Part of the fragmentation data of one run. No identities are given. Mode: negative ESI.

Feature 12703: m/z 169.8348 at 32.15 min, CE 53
{"msms": {"54.7416": 690, "67.3497": 786, "70.9865": 752, "73.1875": 748, "85.9011": 853, "134.8673": 952, "156.6476": 999, "167.4167": 805}}

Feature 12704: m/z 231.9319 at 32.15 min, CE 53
{"msms": {"57.3537": 522, "57.5426": 461, "60.1250": 573, "61.9882": 999, "64.0904": 497, "64.3527": 511, "65.8085": 448, "75.6320": 604, "83.7632": 513, "91.9761": 643, "92.2132": 535, "142.4789": 620}}

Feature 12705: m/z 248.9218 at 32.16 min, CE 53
{"msms": {"65.8702": 808, "74.7331": 843, "88.1418": 710, "96.7386": 708, "114.5223": 730, "118.3981": 999, "147.4780": 752}}

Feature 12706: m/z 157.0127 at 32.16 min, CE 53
{"msms": {"55.8903": 763, "62.0889": 707, "111.1046": 903, "129.9561": 999}}

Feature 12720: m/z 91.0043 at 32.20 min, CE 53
{"msms": {"51.2486": 807, "57.0081": 772, "67.6292": 904, "70.1823": 832, "71.0524": 879, "71.5671": 959, "82.4496": 999, "82.8415": 941}}

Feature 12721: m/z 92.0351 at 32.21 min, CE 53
{"msms": {"50.9058": 190, "51.1742": 205, "53.5494": 195, "75.6015": 232, "92.0351": 999}}

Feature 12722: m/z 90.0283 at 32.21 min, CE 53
{"msms": {"56.9640": 175, "76.9959": 176, "90.0283": 999}}

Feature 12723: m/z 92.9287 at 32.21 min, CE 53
{"msms": {"65.0145": 639, "86.0331": 517, "92.9288": 999}}

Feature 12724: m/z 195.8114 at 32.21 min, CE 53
{"msms": {"56.8563": 464, "60.5811": 461, "61.0679": 441, "64.1374": 548, "77.3461": 553, "112.1895": 528, "112.3208": 511, "160.8431": 999, "182.0851": 566}}

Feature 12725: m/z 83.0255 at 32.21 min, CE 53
{"msms": {"58.9377": 363, "79.0815": 451, "83.0257": 999}}

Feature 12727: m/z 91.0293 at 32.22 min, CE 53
{"msms": {"52.0735": 659, "53.9314": 760, "56.9153": 999, "57.9671": 913, "58.0572": 899, "62.9606": 947, "63.0566": 867, "63.0597": 967, "65.0236": 888, "71.0609": 969, "81.9656": 977, "83.1025": 860, "86.9020": 905}}

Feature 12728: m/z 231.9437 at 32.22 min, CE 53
{"msms": {"51.0155": 622, "61.9882": 999, "91.9767": 971, "135.0163": 818}}

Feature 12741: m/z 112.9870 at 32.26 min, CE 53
{"msms": {"60.2852": 114, "66.2626": 103, "68.9958": 999, "91.3542": 110, "100.1198": 110}}

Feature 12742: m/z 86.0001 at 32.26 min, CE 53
{"msms": {"66.1501": 987, "73.4704": 925, "81.6350": 895, "83.2027": 999, "84.2006": 965}}

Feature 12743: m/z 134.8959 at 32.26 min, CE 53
{"msms": {"52.9038": 208, "99.9269": 336, "134.8963": 999}}

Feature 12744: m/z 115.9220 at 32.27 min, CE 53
{"msms": {"50.9479": 829, "51.4148": 816, "51.5577": 945, "56.6465": 940, "79.5323": 912, "109.3038": 999}}

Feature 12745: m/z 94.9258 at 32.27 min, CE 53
{"msms": {"78.8647": 733, "89.9859": 659, "91.6639": 683, "92.9950": 628, "94.9256": 999}}

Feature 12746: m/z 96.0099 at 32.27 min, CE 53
{"msms": {"50.0034": 553, "56.9369": 326, "68.0142": 999, "91.9727": 453, "96.0101": 608}}

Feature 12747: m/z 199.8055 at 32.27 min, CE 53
{"msms": {"58.7500": 818, "100.2889": 839, "103.7510": 999, "130.2150": 911}}

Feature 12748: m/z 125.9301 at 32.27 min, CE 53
{"msms": {"55.8968": 851, "64.2814": 955, "68.3788": 939, "74.7865": 901, "115.0532": 999}}

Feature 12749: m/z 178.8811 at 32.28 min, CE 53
{"msms": {"57.9755": 776, "73.8814": 999, "74.6345": 965, "77.0954": 987}}

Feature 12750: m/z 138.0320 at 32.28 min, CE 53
{"msms": {"104.3133": 999, "105.8955": 854}}

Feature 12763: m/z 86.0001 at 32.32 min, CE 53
{"msms": {"59.0220": 209, "80.2474": 231, "86.0002": 999}}

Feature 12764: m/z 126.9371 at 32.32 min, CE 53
{"msms": {"50.1545": 194, "78.8710": 248, "79.6202": 253, "82.9465": 999, "89.2808": 242}}

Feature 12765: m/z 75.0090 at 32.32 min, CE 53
{"msms": {"55.3103": 295, "63.9162": 296, "73.4700": 319, "75.0090": 999}}

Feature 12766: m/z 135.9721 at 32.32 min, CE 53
{"msms": {"51.6272": 800, "55.9092": 992, "56.9764": 956, "60.1165": 819, "67.1837": 806, "76.7458": 832, "118.6552": 999}}

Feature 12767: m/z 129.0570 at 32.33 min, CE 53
{"msms": {"76.0851": 818, "109.4042": 999, "125.5810": 895, "126.2882": 939}}

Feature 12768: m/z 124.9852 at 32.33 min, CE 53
{"msms": {"61.0130": 919, "61.9883": 999, "63.9054": 856, "72.9897": 779, "104.0373": 955}}

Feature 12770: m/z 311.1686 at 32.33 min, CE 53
{"msms": {"79.9574": 389, "119.0513": 553, "139.1132": 380, "139.8746": 361, "175.7818": 327, "183.0132": 999, "311.1670": 768}}

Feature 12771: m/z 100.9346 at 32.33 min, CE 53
{"msms": {"63.7130": 902, "71.8341": 999, "86.8520": 856, "95.1945": 805}}

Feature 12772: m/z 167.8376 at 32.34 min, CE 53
{"msms": {"52.4301": 568, "65.4974": 759, "80.1989": 678, "102.7666": 761, "132.8687": 999}}

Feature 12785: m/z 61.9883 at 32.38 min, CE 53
{"msms": {"61.9883": 999}}

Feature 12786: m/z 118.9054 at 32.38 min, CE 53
{"msms": {"57.1618": 882, "65.5175": 903, "84.4923": 999, "86.7591": 840}}

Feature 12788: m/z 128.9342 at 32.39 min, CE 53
{"msms": {"54.9728": 426, "59.5287": 428, "60.2479": 416, "63.5166": 464, "63.5471": 459, "66.3276": 544, "66.8492": 480, "68.9922": 557, "84.9435": 999, "104.7555": 511}}

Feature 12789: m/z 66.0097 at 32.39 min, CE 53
{"msms": {"53.2851": 36, "53.5209": 30, "54.3717": 36, "55.5142": 31, "55.8284": 44, "55.8563": 29, "56.2674": 30, "56.5502": 39, "57.7061": 43, "60.2528": 31, "62.3011": 33, "62.6996": 37, "63.3718": 43, "64.4160": 38, "66.0097": 999}}

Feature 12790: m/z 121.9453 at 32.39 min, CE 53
{"msms": {"51.9773": 87, "61.9882": 999, "89.0481": 92, "97.1119": 106}}

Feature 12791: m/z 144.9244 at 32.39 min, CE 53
{"msms": {"51.2341": 998, "56.5157": 837, "61.4516": 819, "78.4029": 894, "89.5126": 897, "107.8492": 978, "110.8382": 919, "110.9835": 828, "134.3741": 999}}

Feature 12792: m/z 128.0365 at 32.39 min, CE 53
{"msms": {"71.0763": 913, "79.9307": 950, "97.9410": 999, "124.9502": 942}}

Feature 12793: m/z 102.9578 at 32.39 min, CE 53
{"msms": {"51.7590": 694, "56.9576": 776, "59.5786": 796, "60.3727": 712, "60.6169": 733, "61.8001": 884, "62.6821": 939, "63.7773": 779, "65.2068": 906, "67.3984": 802, "68.8158": 881, "69.9370": 846, "70.3565": 864, "99.1519": 999}}

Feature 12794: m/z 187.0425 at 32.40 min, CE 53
{"msms": {"71.0645": 472, "95.1117": 465, "115.0220": 999, "138.8530": 565}}

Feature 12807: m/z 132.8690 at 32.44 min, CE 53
{"msms": {"82.9640": 496, "87.0519": 505, "118.8929": 613, "132.8692": 999}}

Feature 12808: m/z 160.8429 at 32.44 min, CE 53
{"msms": {"57.0155": 392, "73.0073": 438, "75.9130": 384, "160.8438": 999}}

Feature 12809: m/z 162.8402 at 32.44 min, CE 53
{"msms": {"91.0098": 542, "94.0587": 594, "128.8325": 619, "162.8402": 999}}

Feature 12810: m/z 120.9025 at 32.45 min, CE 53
{"msms": {"73.9140": 817, "74.0249": 741, "80.0023": 816, "82.8886": 999}}

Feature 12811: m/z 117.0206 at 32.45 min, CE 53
{"msms": {"77.8872": 133, "89.9662": 156, "99.9269": 999}}

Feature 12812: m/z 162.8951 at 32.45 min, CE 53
{"msms": {"50.9426": 349, "56.9539": 378, "61.9883": 999, "138.0539": 444}}

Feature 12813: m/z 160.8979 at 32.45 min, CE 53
{"msms": {"50.6932": 811, "98.0222": 999, "132.4114": 952, "143.3635": 942}}

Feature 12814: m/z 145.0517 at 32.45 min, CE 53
{"msms": {"57.6581": 723, "63.0626": 705, "122.4707": 999}}

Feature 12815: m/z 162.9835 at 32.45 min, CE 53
{"msms": {"71.1132": 813, "130.8785": 999, "147.0234": 982}}

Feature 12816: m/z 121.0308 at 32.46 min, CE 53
{"msms": {"51.3981": 792, "53.7894": 753, "65.8647": 840, "81.5258": 819, "83.4455": 777, "85.7213": 770, "97.2306": 737, "102.8270": 937, "104.1118": 799, "121.0316": 999}}

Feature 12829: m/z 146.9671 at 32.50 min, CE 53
{"msms": {"52.1243": 13, "53.8877": 15, "58.5123": 12, "61.8904": 14, "61.9882": 999, "84.3633": 14, "99.2443": 19, "113.4472": 19}}

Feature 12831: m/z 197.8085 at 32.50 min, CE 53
{"msms": {"59.8985": 428, "116.0851": 444, "162.8404": 999, "197.8096": 717}}

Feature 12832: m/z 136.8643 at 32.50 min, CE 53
{"msms": {"59.6268": 854, "74.3406": 959, "91.7747": 834, "91.9750": 889, "101.4544": 999, "102.2021": 845, "118.7688": 906}}

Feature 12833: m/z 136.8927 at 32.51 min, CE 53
{"msms": {"59.4380": 463, "67.4030": 442, "136.8931": 999}}

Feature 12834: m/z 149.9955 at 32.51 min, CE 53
{"msms": {"55.9636": 699, "72.0404": 845, "92.0518": 999, "94.8791": 800, "103.0608": 816, "108.9278": 831, "127.9704": 884}}

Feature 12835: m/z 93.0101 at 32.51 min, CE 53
{"msms": {"62.0515": 392, "65.0145": 777, "65.9985": 506, "93.0104": 999}}

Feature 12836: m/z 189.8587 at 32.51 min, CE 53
{"msms": {"71.0848": 753, "77.6289": 910, "99.5914": 856, "108.3310": 999, "108.5512": 839, "127.9426": 886, "134.2822": 868, "138.7236": 904, "169.2620": 922, "179.3932": 839}}

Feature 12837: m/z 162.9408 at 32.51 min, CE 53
{"msms": {"51.3026": 774, "59.8150": 803, "61.9883": 955, "63.7055": 743, "63.7619": 723, "102.1750": 953, "116.8279": 750, "119.6564": 999}}

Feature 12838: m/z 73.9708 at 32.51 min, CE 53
{"msms": {"50.1146": 984, "57.3766": 999}}

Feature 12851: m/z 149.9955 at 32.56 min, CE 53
{"msms": {"54.0078": 833, "62.0838": 901, "63.9535": 732, "141.0276": 999}}

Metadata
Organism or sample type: Rattus norvegicus
Mass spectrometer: Thermo Q Exactive Orbitrap
Time: 3 weeks treatment
Material: serum
Health: control (group housed)
Dose: 15 mg/kg/day
Treatment: fluoxetine
Run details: group: Control
Title: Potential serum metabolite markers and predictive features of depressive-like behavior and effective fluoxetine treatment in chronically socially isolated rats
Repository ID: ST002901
